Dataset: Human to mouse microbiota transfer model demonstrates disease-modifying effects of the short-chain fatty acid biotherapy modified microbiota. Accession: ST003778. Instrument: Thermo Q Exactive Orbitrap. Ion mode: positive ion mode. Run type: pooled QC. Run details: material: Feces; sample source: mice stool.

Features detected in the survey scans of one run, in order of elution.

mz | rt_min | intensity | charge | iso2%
239.1028 | 7.81 | 3.0e6 | - | -
315.1546 | 7.81 | 2.2e6 | - | -
397.1642 | 7.81 | 1.3e6 | - | -
252.0869 | 7.83 | 4.7e6 | - | -
298.1277 | 7.83 | 3.6e6 | - | -
368.1473 | 7.83 | 1.3e6 | - | -
316.1901 | 7.84 | 3.4e6 | - | -
260.0921 | 7.84 | 3.3e6 | - | -
322.1275 | 7.84 | 2.5e6 | - | -
493.1408 | 7.84 | 2.4e6 | - | -
366.1767 | 7.84 | 1.3e6 | - | -
412.1613 | 7.84 | 1.1e6 | - | -
397.1128 | 7.86 | 3.3e6 | - | -
324.1079 | 7.86 | 1.6e6 | - | -
191.1113 | 7.86 | 1.1e6 | - | -
252.1091 | 7.87 | 5.1e6 | - | -
294.1325 | 7.87 | 4.6e6 | - | -
213.0874 | 7.87 | 4.6e6 | 1 | -
198.0875 | 7.87 | 4.1e6 | - | -
184.0973 | 7.87 | 3.6e6 | - | -
234.0876 | 7.87 | 3.3e6 | - | -
302.1227 | 7.87 | 3.3e6 | - | -
358.1495 | 7.87 | 2.4e6 | - | -
230.1586 | 7.87 | 1.3e6 | - | -
406.1705 | 7.87 | 1.2e6 | - | -
393.1669 | 7.87 | 1.1e6 | - | -
233.1026 | 7.89 | 2.9e6 | - | -
190.0867 | 7.89 | 2.1e6 | - | -
432.1505 | 7.89 | 1.5e6 | - | -
195.0768 | 7.89 | 1.1e6 | - | -
335.1380 | 7.89 | 1.1e6 | - | -
374.1439 | 7.89 | 1.1e6 | - | -
227.0924 | 7.90 | 1.2e6 | - | -
263.1137 | 7.90 | 1.1e6 | - | -
346.1490 | 7.92 | 2.0e6 | - | -
288.1442 | 7.93 | 5.6e6 | - | -
228.1074 | 7.93 | 2.6e6 | - | -
333.1573 | 7.93 | 1.9e6 | - | -
556.1559 | 7.93 | 1.6e6 | - | -
400.1592 | 7.93 | 1.5e6 | - | -
237.0980 | 7.93 | 1.3e6 | - | -
134.0814 | 7.93 | 1.2e6 | - | -
234.0433 | 7.93 | 1.1e6 | - | -
360.2133 | 7.93 | 1.1e6 | - | -
293.0635 | 7.95 | 3.9e6 | - | -
120.0558 | 7.95 | 2.5e6 | - | -
628.1869 | 7.95 | 2.3e6 | - | -
290.1718 | 7.95 | 2.1e6 | - | -
235.0604 | 7.95 | 2.0e6 | - | -
173.0925 | 7.95 | 1.9e6 | - | -
342.1187 | 7.95 | 1.9e6 | - | -
196.0614 | 7.95 | 1.3e6 | - | -
352.1698 | 7.95 | 1.3e6 | - | -
205.0977 | 7.95 | 1.2e6 | - | -
194.1180 | 7.97 | 2.9e6 | - | -
398.1436 | 7.97 | 2.6e6 | - | -
399.1871 | 7.97 | 1.8e6 | - | -
210.0874 | 7.97 | 1.6e6 | - | -
223.0605 | 7.97 | 1.1e6 | - | -
238.1441 | 7.98 | 4.7e6 | - | -
190.1443 | 7.98 | 3.8e6 | - | -
214.0713 | 7.98 | 2.6e6 | - | -
414.1395 | 7.98 | 2.0e6 | - | -
282.1094 | 7.98 | 1.6e6 | - | -
254.1235 | 7.98 | 1.6e6 | - | -
208.1337 | 7.98 | 1.4e6 | - | -
373.1728 | 7.98 | 1.1e6 | - | -
224.0592 | 8.00 | 5.2e6 | - | -
269.1624 | 8.00 | 3.4e6 | - | -
245.1023 | 8.00 | 2.6e6 | - | -
280.1399 | 8.00 | 2.4e6 | - | -
316.1526 | 8.00 | 1.7e6 | - | -
456.1201 | 8.00 | 1.2e6 | - | -
701.4943 | 8.00 | 1.1e6 | - | -
111.0441 | 8.01 | 5.4e6 | - | -
325.1382 | 8.01 | 4.7e6 | - | -
318.1551 | 8.01 | 2.0e6 | - | -
355.1504 | 8.01 | 1.7e6 | - | -
291.1343 | 8.01 | 1.6e6 | - | -
115.0503 | 8.01 | 1.5e6 | - | -
294.1460 | 8.01 | 1.5e6 | - | -
189.0875 | 8.03 | 4.0e6 | - | -
268.1041 | 8.03 | 3.8e6 | - | -
192.0478 | 8.03 | 2.7e6 | - | -
140.0708 | 8.03 | 2.2e6 | - | -
211.1190 | 8.03 | 1.9e6 | - | -
192.0354 | 8.03 | 1.8e6 | - | -
236.1284 | 8.03 | 1.7e6 | - | -
171.0848 | 8.03 | 1.6e6 | - | -
217.0711 | 8.03 | 1.5e6 | - | -
132.0446 | 8.03 | 1.1e6 | - | -
261.1645 | 8.03 | 1.1e6 | - | -
301.0859 | 8.04 | 2.2e6 | - | -
330.1006 | 8.04 | 1.7e6 | - | -
320.1824 | 8.04 | 1.2e6 | - | -
318.0972 | 8.06 | 4.2e6 | - | -
418.1611 | 8.06 | 3.9e6 | - | -
210.0766 | 8.06 | 3.9e6 | - | -
128.0494 | 8.06 | 3.8e6 | - | -
169.0764 | 8.06 | 1.9e6 | - | -
405.1057 | 8.06 | 1.7e6 | - | -
207.0853 | 8.06 | 1.6e6 | - | -
190.1272 | 8.06 | 1.6e6 | - | -
267.0977 | 8.06 | 1.6e6 | - | -
395.2019 | 8.06 | 1.5e6 | - | -
349.1402 | 8.06 | 1.4e6 | - | -
344.1699 | 8.06 | 1.4e6 | - | -
118.0653 | 8.06 | 1.3e6 | - | -
270.1096 | 8.06 | 1.3e6 | - | -
191.1112 | 8.06 | 1.2e6 | - | -
341.1352 | 8.06 | 1.2e6 | - | -
167.0819 | 8.06 | 1.1e6 | - | -
148.0971 | 8.06 | 1.1e6 | - | -
283.0792 | 8.06 | 1.1e6 | - | -
223.1082 | 8.07 | 4.8e6 | - | -
221.0950 | 8.07 | 2.5e6 | - | -
164.1074 | 8.07 | 2.3e6 | - | -
209.0926 | 8.07 | 1.9e6 | - | -
130.0865 | 8.07 | 1.3e6 | - | -
440.1448 | 8.07 | 1.2e6 | - | -
265.1183 | 8.09 | 3.2e6 | - | -
408.2135 | 8.09 | 1.3e6 | - | -
394.1975 | 8.09 | 1.2e6 | - | -
192.0516 | 8.10 | 1.6e6 | - | -
150.0553 | 8.10 | 1.4e6 | - | -
380.1815 | 8.12 | 1.8e6 | - | -
331.1983 | 8.12 | 1.7e6 | - | -
304.1185 | 8.12 | 1.4e6 | - | -
228.1234 | 8.13 | 5.3e6 | - | -
228.1347 | 8.13 | 3.1e6 | - | -
187.0719 | 8.13 | 1.4e6 | - | -
183.0770 | 8.13 | 1.3e6 | - | -
227.1280 | 8.13 | 1.3e6 | - | -
168.1022 | 8.13 | 1.1e6 | - | -
150.0917 | 8.15 | 5.9e6 | - | -
239.1392 | 8.15 | 5.9e6 | 1 | -
269.1490 | 8.15 | 4.6e6 | - | -
168.0659 | 8.15 | 3.7e6 | - | -
304.1659 | 8.15 | 2.1e6 | - | -
344.1330 | 8.15 | 1.8e6 | - | -
294.1189 | 8.15 | 1.4e6 | - | -
118.0864 | 8.15 | 1.1e6 | - | -
377.1711 | 8.16 | 4.7e6 | - | -
306.1552 | 8.16 | 1.9e6 | - | -
280.1290 | 8.16 | 1.8e6 | - | -
286.1767 | 8.16 | 1.5e6 | - | -
445.1943 | 8.16 | 1.1e6 | - | -
228.0983 | 8.18 | 5.2e6 | - | -
155.0819 | 8.18 | 4.6e6 | - | -
377.1455 | 8.18 | 4.3e6 | - | -
213.1074 | 8.18 | 2.9e6 | - | -
346.1781 | 8.18 | 2.1e6 | - | -
259.1656 | 8.18 | 1.8e6 | - | -
254.1140 | 8.18 | 1.5e6 | - | -
141.0662 | 8.18 | 1.3e6 | - | -
224.1398 | 8.19 | 4.7e6 | - | -
239.1140 | 8.19 | 3.4e6 | - | -
232.1548 | 8.19 | 1.8e6 | - | -
264.0866 | 8.19 | 1.6e6 | - | -
332.1703 | 8.19 | 1.5e6 | - | -
287.0705 | 8.19 | 1.4e6 | - | -
257.1016 | 8.19 | 1.4e6 | - | -
252.0981 | 8.19 | 1.1e6 | - | -
386.1443 | 8.21 | 1.3e6 | - | -
226.0715 | 8.22 | 5.1e6 | - | -
313.1187 | 8.22 | 4.9e6 | - | -
322.2131 | 8.22 | 1.5e6 | - | -
301.1763 | 8.22 | 1.5e6 | - | -
322.1767 | 8.24 | 3.0e6 | - | -
259.0752 | 8.24 | 2.2e6 | - | -
263.1393 | 8.24 | 1.9e6 | - | -
260.0783 | 8.24 | 1.6e6 | - | -
388.1599 | 8.24 | 1.5e6 | - | -
141.1138 | 8.24 | 1.3e6 | - | -
337.1769 | 8.24 | 1.2e6 | - | -
377.1926 | 8.25 | 1.1e6 | - | -
133.0321 | 8.27 | 1.6e6 | - | -
423.1768 | 8.27 | 1.3e6 | - | -
335.1735 | 8.27 | 1.2e6 | - | -
397.1669 | 8.27 | 1.2e6 | - | -
441.1870 | 8.28 | 2.1e6 | - | -
115.0868 | 8.28 | 1.8e6 | - | -
578.3300 | 8.28 | 1.1e6 | - | -
407.2655 | 8.30 | 1.7e6 | - | -
258.0798 | 8.30 | 1.2e6 | - | -
209.1290 | 8.30 | 1.1e6 | - | -
204.0665 | 8.30 | 1.1e6 | - | -
278.0888 | 8.30 | 1.1e6 | - | -
217.1187 | 8.31 | 3.3e6 | - | -
286.1280 | 8.31 | 2.5e6 | - | -
300.1069 | 8.31 | 1.9e6 | - | -
181.1074 | 8.31 | 1.8e6 | - | -
145.0862 | 8.31 | 1.7e6 | - | -
380.1925 | 8.31 | 1.6e6 | - | -
247.1088 | 8.31 | 1.2e6 | - | -
245.1226 | 8.31 | 1.1e6 | - | -
201.0765 | 8.31 | 1.1e6 | - | -
200.1035 | 8.34 | 2.7e6 | - | -
376.1595 | 8.34 | 2.0e6 | - | -
264.1453 | 8.34 | 1.7e6 | - | -
373.2335 | 8.34 | 1.5e6 | - | -
246.1127 | 8.34 | 1.3e6 | - | -
352.1993 | 8.36 | 4.1e6 | 1 | -
319.2021 | 8.36 | 1.4e6 | - | -
311.1033 | 8.37 | 5.9e6 | - | -
284.1117 | 8.37 | 3.8e6 | - | -
218.0930 | 8.37 | 2.1e6 | - | -
278.1604 | 8.37 | 2.0e6 | - | -
307.2020 | 8.37 | 1.6e6 | - | -
240.1347 | 8.37 | 1.2e6 | - | -
367.1865 | 8.37 | 1.1e6 | - | -
598.1768 | 8.37 | 1.1e6 | - | -
182.1181 | 8.39 | 2.0e6 | - | -
401.2874 | 8.39 | 1.5e6 | - | -
341.2630 | 8.39 | 1.2e6 | - | -
505.2955 | 8.39 | 1.1e6 | - | -
227.0929 | 8.39 | 1.1e6 | - | -
282.1329 | 8.40 | 3.7e6 | - | -
277.1185 | 8.40 | 1.8e6 | - | -
274.1409 | 8.40 | 1.4e6 | - | -
209.0563 | 8.42 | 1.3e6 | - | -
302.1371 | 8.42 | 1.2e6 | - | -
187.0607 | 8.42 | 1.2e6 | - | -
241.1179 | 8.43 | 4.2e6 | - | -
226.0827 | 8.43 | 3.6e6 | - | -
178.1071 | 8.43 | 2.8e6 | - | -
317.1833 | 8.45 | 1.5e6 | - | -
319.1500 | 8.45 | 1.3e6 | - | -
152.0346 | 8.46 | 1.5e6 | - | -
290.1371 | 8.46 | 1.5e6 | - | -
157.0863 | 8.46 | 1.4e6 | - | -
433.1339 | 8.46 | 1.1e6 | - | -
401.1156 | 8.48 | 4.0e6 | 1 | -
258.1088 | 8.48 | 3.4e6 | - | -
169.0612 | 8.48 | 1.6e6 | - | -
378.1184 | 8.48 | 1.3e6 | - | -
205.0979 | 8.48 | 1.1e6 | - | -
152.0710 | 8.49 | 5.5e6 | - | -
276.1447 | 8.49 | 3.1e6 | - | -
238.0827 | 8.49 | 2.1e6 | - | -
341.1345 | 8.49 | 1.6e6 | - | -
268.1547 | 8.49 | 1.5e6 | - | -
310.0900 | 8.49 | 1.5e6 | - | -
453.2356 | 8.49 | 1.3e6 | - | -
266.1388 | 8.51 | 1.3e6 | - | -
292.1176 | 8.52 | 3.3e6 | - | -
252.0983 | 8.52 | 1.2e6 | - | -
337.1543 | 8.54 | 1.7e6 | - | -
331.1293 | 8.54 | 1.4e6 | - | -
118.0865 | 8.54 | 1.4e6 | - | -
184.0974 | 8.55 | 4.1e6 | - | -
268.1294 | 8.55 | 2.7e6 | - | -
356.1335 | 8.55 | 1.8e6 | - | -
367.1512 | 8.55 | 1.4e6 | - | -
256.0645 | 8.55 | 1.3e6 | - | -
366.1538 | 8.57 | 2.4e6 | - | -
308.1615 | 8.57 | 1.7e6 | - | -
255.0976 | 8.57 | 1.2e6 | - | -
237.1238 | 8.58 | 2.6e6 | - | -
232.1081 | 8.58 | 1.5e6 | - | -
129.0549 | 8.58 | 1.3e6 | - | -
318.1176 | 8.58 | 1.1e6 | - | -
251.1024 | 8.60 | 5.5e6 | - | -
231.1062 | 8.60 | 4.9e6 | - | -
289.1184 | 8.60 | 2.4e6 | - | -
166.0503 | 8.60 | 1.9e6 | - | -
334.1497 | 8.60 | 1.8e6 | - | -
357.1656 | 8.60 | 1.6e6 | - | -
330.1546 | 8.60 | 1.6e6 | - | -
309.1084 | 8.60 | 1.1e6 | - | -
250.0943 | 8.61 | 3.1e6 | - | -
338.1829 | 8.63 | 1.9e6 | - | -
329.1430 | 8.63 | 1.5e6 | - | -
305.1242 | 8.63 | 1.2e6 | - | -
465.1883 | 8.64 | 1.8e6 | - | -
347.1937 | 8.64 | 1.2e6 | - | -
238.1288 | 8.64 | 1.2e6 | - | -
347.1594 | 8.64 | 1.1e6 | - | -
246.1453 | 8.66 | 4.4e6 | - | -
245.0595 | 8.66 | 3.3e6 | - | -
324.1586 | 8.66 | 2.2e6 | - | -
344.1989 | 8.66 | 1.3e6 | - | -
219.0977 | 8.66 | 1.2e6 | - | -
301.1393 | 8.68 | 2.3e6 | - | -
298.1472 | 8.68 | 2.0e6 | - | -
287.1607 | 8.68 | 2.0e6 | - | -
280.1547 | 8.68 | 1.8e6 | - | -
233.1135 | 8.68 | 1.4e6 | - | -
335.1241 | 8.68 | 1.4e6 | - | -
185.0814 | 8.68 | 1.3e6 | - | -
170.0925 | 8.69 | 3.2e6 | - | -
373.2812 | 8.69 | 2.6e6 | - | -
184.0610 | 8.69 | 2.4e6 | - | -
134.0273 | 8.69 | 1.4e6 | - | -
373.1732 | 8.69 | 1.1e6 | - | -
276.1211 | 8.69 | 1.1e6 | - | -
164.0922 | 8.71 | 2.8e6 | - | -
435.2360 | 8.71 | 2.1e6 | - | -
173.0926 | 8.71 | 1.6e6 | - | -
197.1291 | 8.71 | 1.5e6 | - | -
399.1879 | 8.71 | 1.3e6 | - | -
180.0747 | 8.71 | 1.1e6 | - | -
241.1020 | 8.71 | 1.1e6 | - | -
374.1436 | 8.71 | 1.1e6 | - | -
289.0926 | 8.72 | 3.3e6 | - | -
272.1251 | 8.72 | 2.8e6 | - | -
203.0919 | 8.72 | 2.3e6 | - | -
196.1084 | 8.72 | 2.0e6 | - | -
218.0486 | 8.72 | 1.7e6 | - | -
362.1808 | 8.72 | 1.7e6 | - | -
229.1435 | 8.72 | 1.1e6 | - | -
284.1487 | 8.74 | 4.3e6 | - | -
216.0982 | 8.74 | 3.1e6 | - | -
360.1650 | 8.75 | 3.9e6 | - | -
126.0916 | 8.75 | 1.8e6 | - | -
197.0651 | 8.75 | 1.7e6 | - | -
179.0820 | 8.75 | 1.5e6 | - | -
181.0977 | 8.75 | 1.1e6 | - | -
251.1395 | 8.77 | 1.4e6 | - | -
448.2185 | 8.78 | 2.4e6 | - | -
188.0381 | 8.78 | 2.4e6 | - | -
317.1350 | 8.78 | 1.8e6 | - | -
144.9825 | 8.78 | 1.5e6 | - | -
168.1022 | 8.78 | 1.3e6 | - | -
203.0556 | 8.78 | 1.1e6 | - | -
313.1527 | 8.80 | 1.5e6 | - | -
382.1134 | 8.81 | 2.1e6 | - | -
283.1652 | 8.81 | 1.2e6 | - | -
334.1769 | 8.81 | 1.2e6 | - | -
225.1238 | 8.84 | 5.4e6 | - | -
455.1167 | 8.84 | 2.3e6 | - | -
210.0977 | 8.84 | 1.3e6 | - | -
244.0986 | 8.84 | 1.3e6 | - | -
412.1611 | 8.84 | 1.2e6 | - | -
128.0708 | 8.86 | 3.2e6 | - | -
225.0873 | 8.86 | 1.5e6 | - | -
250.0715 | 8.86 | 1.2e6 | - | -
202.1080 | 8.87 | 4.9e6 | - | -
280.1292 | 8.87 | 3.8e6 | - | -
304.1395 | 8.87 | 3.4e6 | - | -
281.0773 | 8.87 | 2.1e6 | - | -
273.1171 | 8.87 | 1.8e6 | - | -
451.1653 | 8.87 | 1.7e6 | - | -
399.1770 | 8.87 | 1.5e6 | - | -
407.1919 | 8.87 | 1.4e6 | - | -
283.0798 | 8.87 | 1.3e6 | - | -
374.1450 | 8.87 | 1.2e6 | - | -
450.2274 | 8.87 | 1.1e6 | - | -
394.1619 | 8.87 | 1.1e6 | - | -
215.1394 | 8.89 | 5.6e6 | - | -
204.0872 | 8.89 | 4.6e6 | - | -
360.1289 | 8.89 | 1.6e6 | - | -
204.0443 | 8.89 | 1.5e6 | - | -
136.0760 | 8.89 | 1.4e6 | - | -
259.0802 | 8.89 | 1.2e6 | - | -
305.1500 | 8.89 | 1.1e6 | - | -
306.1446 | 8.90 | 5.4e6 | 1 | -
214.0715 | 8.90 | 2.4e6 | - | -
292.1912 | 8.90 | 1.8e6 | - | -
279.0959 | 8.90 | 1.5e6 | - | -
288.1236 | 8.90 | 1.3e6 | - | -
167.0456 | 8.92 | 5.2e6 | - | -
224.1287 | 8.92 | 3.9e6 | - | -
364.1597 | 8.92 | 1.1e6 | - | -
350.1645 | 8.93 | 1.6e6 | - | -
191.1113 | 8.93 | 1.1e6 | - | -
197.1035 | 8.95 | 5.0e6 | - | -
343.1510 | 8.95 | 2.4e6 | - | -
465.2719 | 8.95 | 1.5e6 | - | -
208.0974 | 8.96 | 4.9e6 | - | -
238.0938 | 8.96 | 1.8e6 | - | -
382.1502 | 8.96 | 1.1e6 | - | -
192.0775 | 8.96 | 1.1e6 | - | -
260.0924 | 8.99 | 3.5e6 | - | -
185.0926 | 8.99 | 3.4e6 | - | -
312.1440 | 8.99 | 2.5e6 | - | -
234.0770 | 9.01 | 4.1e6 | - | -
299.1229 | 9.01 | 2.5e6 | - | -
255.1454 | 9.01 | 2.0e6 | - | -
432.1980 | 9.01 | 1.6e6 | - | -
318.0984 | 9.01 | 1.4e6 | - | -
333.1438 | 9.01 | 1.3e6 | - | -
394.1979 | 9.01 | 1.2e6 | - | -
240.1345 | 9.01 | 1.1e6 | - | -
423.1772 | 9.01 | 1.1e6 | - | -
231.1143 | 9.02 | 2.8e6 | - | -
357.1832 | 9.02 | 2.3e6 | - | -
382.2085 | 9.02 | 1.4e6 | - | -
191.0820 | 9.02 | 1.4e6 | - | -
380.1812 | 9.02 | 1.4e6 | - | -
243.1176 | 9.02 | 1.1e6 | - | -
99.0554 | 9.05 | 2.2e6 | - | -
358.1634 | 9.05 | 1.4e6 | - | -
289.2125 | 9.05 | 1.3e6 | - | -
161.0923 | 9.05 | 1.3e6 | - | -
295.1284 | 9.08 | 4.1e6 | - | -
255.0978 | 9.08 | 1.5e6 | - | -
333.1641 | 9.08 | 1.4e6 | - | -
397.1636 | 9.08 | 1.2e6 | - | -
178.0869 | 9.08 | 1.2e6 | - | -
